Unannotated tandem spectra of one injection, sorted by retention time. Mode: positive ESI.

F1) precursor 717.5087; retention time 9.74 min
strong (>30%): 575.505 576.508
medium (5-30%): 117.089 148.998 157.102 167.007 175.133 255.158 263.239 389.252 447.296 448.296 505.339 563.383 573.484 577.516 578.529 589.526 595.468 596.472 621.418 679.462
weak (<5%): 123.115 157.122 239.236 306.281 313.197 574.492

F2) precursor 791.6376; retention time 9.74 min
strong (>30%): 184.073 664.624 665.628
medium (5-30%): 185.077 186.078 280.262 298.273 666.629 788.606
weak (<5%): 124.999 262.252 263.237 299.280 646.613 647.610 662.605 787.599 789.608

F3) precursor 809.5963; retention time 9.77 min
strong (>30%): 184.073 683.598
medium (5-30%): 146.981 183.041 603.531 625.518 626.523 684.600 685.601 686.606 687.609 749.510 750.513 806.574 809.589
weak (<5%): 107.086 121.100 148.998 185.074 261.223 317.249 335.258 349.348 423.375 604.533 627.535 751.522 807.574

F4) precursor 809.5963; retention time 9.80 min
strong (>30%): 184.073 683.596
medium (5-30%): 146.982 603.541 625.515 626.524 684.599 685.599 686.608 687.609 749.509 750.515 806.572
weak (<5%): 86.098 148.999 183.040 185.075 261.223 305.246 349.349 423.386 604.536 627.530 629.549 680.567 688.621 747.491 750.464

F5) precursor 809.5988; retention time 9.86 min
strong (>30%): 184.073 683.598 686.607
medium (5-30%): 146.981 148.996 603.532 625.513 684.601 685.605 687.610 749.512 750.513 806.576 809.588
weak (<5%): 135.116 183.044 185.071 261.222 335.260 423.387 424.389 623.508 626.525 627.529 629.548 680.568 751.521 807.572

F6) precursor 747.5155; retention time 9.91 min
strong (>30%): 184.073 575.505 576.506
medium (5-30%): 123.116 148.999 175.132 185.076 239.237 313.279 389.253 447.293 577.508 601.518 603.535 604.538 605.550 606.554 619.570 621.426 621.485 623.494 747.514
weak (<5%): 109.100 233.177 263.237 505.336 744.461 745.487

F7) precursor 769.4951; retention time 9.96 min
strong (>30%): 184.074 195.002 769.500
medium (5-30%): 196.006 575.506 576.501 597.485 629.552 630.561
weak (<5%): 124.994 148.995 164.005 176.992 239.237 577.498 598.484 615.493 627.544 631.560 643.558 644.574

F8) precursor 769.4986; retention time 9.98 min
strong (>30%): 184.073 195.003 769.495
medium (5-30%): 196.003 575.507 576.506 597.485 643.561
weak (<5%): 123.114 125.000 148.998 164.006 197.010 627.534 628.532 629.555 630.552 631.563 644.573 671.565 766.530 767.532

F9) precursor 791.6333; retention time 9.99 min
strong (>30%): 184.073 664.624 665.630
medium (5-30%): 185.077 186.079 262.254 280.265 298.273 666.633 788.606
weak (<5%): 125.000 263.237 299.280 646.620 647.612 662.608 663.617 664.530 787.610

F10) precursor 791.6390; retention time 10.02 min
strong (>30%): 184.073 664.624 665.627
medium (5-30%): 185.077 186.077 280.263 298.275 666.630 788.607
weak (<5%): 262.252 263.242 646.610 662.612 663.607 787.606 789.606

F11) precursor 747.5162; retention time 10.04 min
strong (>30%): 184.074 575.503 576.508
medium (5-30%): 148.995 263.236 313.274 337.271 577.507 601.518 603.536 604.538 605.551 606.561 623.504 745.479
weak (<5%): 81.070 95.086 109.101 123.115 175.144 239.237 314.275 599.510 620.568 621.487 624.502 625.516 744.459

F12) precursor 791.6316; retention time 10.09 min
strong (>30%): 184.073 664.624 665.627
medium (5-30%): 185.077 186.077 280.264 298.276 666.631 788.607
weak (<5%): 125.002 262.251 299.280 603.533 646.615 647.614 662.606 667.635 787.599 789.609

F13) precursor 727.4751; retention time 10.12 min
strong (>30%): 599.502 601.519 727.472
medium (5-30%): 148.998 183.041 184.073 261.223 600.512 602.523 603.529 604.534
weak (<5%): 83.087 121.102 123.117 135.115 201.057 267.273 335.257 337.275 339.292 341.301 598.484 599.430 603.465 605.546 629.549 704.472 725.483

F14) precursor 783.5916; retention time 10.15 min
strong (>30%): 184.073
medium (5-30%): 657.582
weak (<5%): 185.076 658.583

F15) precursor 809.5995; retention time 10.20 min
strong (>30%): 148.999 184.074 683.598 684.602 686.607
medium (5-30%): 121.101 146.981 149.129 183.040 261.220 335.254 349.348 423.381 424.387 575.512 603.541 625.522 626.519 679.565 680.572 681.578 685.604 687.605 749.510 750.513 805.566 806.573 807.583

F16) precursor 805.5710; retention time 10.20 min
strong (>30%): 146.982 148.997 679.564 683.598 684.598 805.572
medium (5-30%): 86.097 121.102 167.008 184.073 261.218 317.245 335.254 349.352 465.240 603.533 625.514 626.518 657.587 658.586 659.576 676.625 678.638 679.639 680.569 681.572 749.511 750.508

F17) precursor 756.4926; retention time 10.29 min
strong (>30%): 184.073 756.491
medium (5-30%): 185.076 629.553 631.565 632.568
weak (<5%): 183.043 261.220 369.337 573.489 627.528 630.552

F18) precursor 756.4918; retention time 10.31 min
strong (>30%): 184.073 756.493
medium (5-30%): 629.549 631.568 632.570
weak (<5%): 183.042 185.076 369.338 573.492 627.533 630.557 733.493

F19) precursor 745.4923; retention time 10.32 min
strong (>30%): 148.997 184.074 575.502
medium (5-30%): 95.086 185.076 313.276 465.238 576.508 601.519 603.534 605.552 606.554 617.454 619.470 620.476 621.482 623.502 743.464
weak (<5%): 87.045 109.101 135.120 337.277 417.249 577.506 598.487 600.510 602.524 604.542

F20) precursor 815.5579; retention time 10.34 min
strong (>30%): 815.561
medium (5-30%): 184.074 686.606 687.609 690.646 812.618 813.617
weak (<5%): 117.091 148.995 186.122 215.145 298.267 305.246 337.100 337.161 447.294 505.335 621.423 629.555 631.569 632.569 679.447 685.600 688.617 691.564 691.647 737.498 813.451

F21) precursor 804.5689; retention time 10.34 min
strong (>30%): 148.997 389.251 447.291 657.584 658.587 679.564 683.595
medium (5-30%): 117.090 146.980 157.118 175.133 184.072 186.124 233.176 371.239 448.299 465.241 505.337 563.378 621.416 625.520 678.641 679.459 680.568 684.599 737.499 749.506 795.545

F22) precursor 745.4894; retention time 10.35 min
strong (>30%): 148.998 184.073 575.505
medium (5-30%): 185.076 576.510 597.487 598.497 601.520 603.537 605.544 619.473 620.474 621.483 623.495 743.459
weak (<5%): 87.044 167.008 263.237 337.271 465.238 577.513 599.518 602.519 606.548 617.443 617.548 619.560 620.566

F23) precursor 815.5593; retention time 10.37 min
strong (>30%): 815.560
medium (5-30%): 184.073 686.608 687.609 690.638 812.615 813.613
weak (<5%): 117.090 148.999 175.135 185.076 215.145 298.276 305.243 337.100 389.250 447.286 505.344 621.419 629.549 630.550 631.563 632.576 669.583 688.612 691.561 691.646 813.542

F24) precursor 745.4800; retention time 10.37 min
strong (>30%): 148.998 184.074 575.504
medium (5-30%): 576.506 597.488 598.493 601.520 603.540 605.555 606.558 619.469 620.478 621.481 623.498 743.458 745.480
weak (<5%): 109.101 121.100 167.009 185.076 239.236 308.294 465.236 480.340 599.505 604.541 617.447 619.563

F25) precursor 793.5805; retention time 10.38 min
strong (>30%): 184.073 664.623 665.627
medium (5-30%): 108.086 117.091 262.253 280.264 298.276 646.617 647.618 665.550 666.628 669.581
weak (<5%): 157.120 175.134 185.079 195.003 263.237 299.278 426.396 667.638 670.577 791.481 791.557

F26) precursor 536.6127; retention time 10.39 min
strong (>30%): 536.614
medium (5-30%): 282.277
weak (<5%): 284.335 309.107 336.803 365.168 499.283

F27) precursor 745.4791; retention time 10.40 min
strong (>30%): 148.997 184.074 575.505
medium (5-30%): 167.009 185.075 465.241 576.505 597.487 603.535 605.556 619.469 620.471 621.477 623.497 745.482
weak (<5%): 121.100 125.000 239.235 313.281 337.270 598.490 599.507 601.518 604.534 606.555 617.459 619.571 743.458

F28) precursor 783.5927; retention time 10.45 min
strong (>30%): 184.073
medium (5-30%): 657.581 658.586
weak (<5%): 124.999 185.077 397.368 597.486 659.587

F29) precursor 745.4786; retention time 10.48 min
strong (>30%): 148.997 184.073 575.506
medium (5-30%): 185.076 576.506 597.488 601.517 617.453 619.469 620.469 621.482 623.502 743.462 745.478
weak (<5%): 124.999 239.239 263.234 313.276 337.270 465.238 467.254 480.347 598.487 599.500 600.504 603.539 605.535 619.560

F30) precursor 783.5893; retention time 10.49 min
strong (>30%): 184.073
medium (5-30%): 185.078 657.581 658.584
weak (<5%): 261.221 397.370 597.492 659.590

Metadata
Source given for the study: food metagenome
Acquired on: maXis
Run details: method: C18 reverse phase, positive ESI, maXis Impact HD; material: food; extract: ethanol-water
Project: GFOP - Food - Plate1-26;28
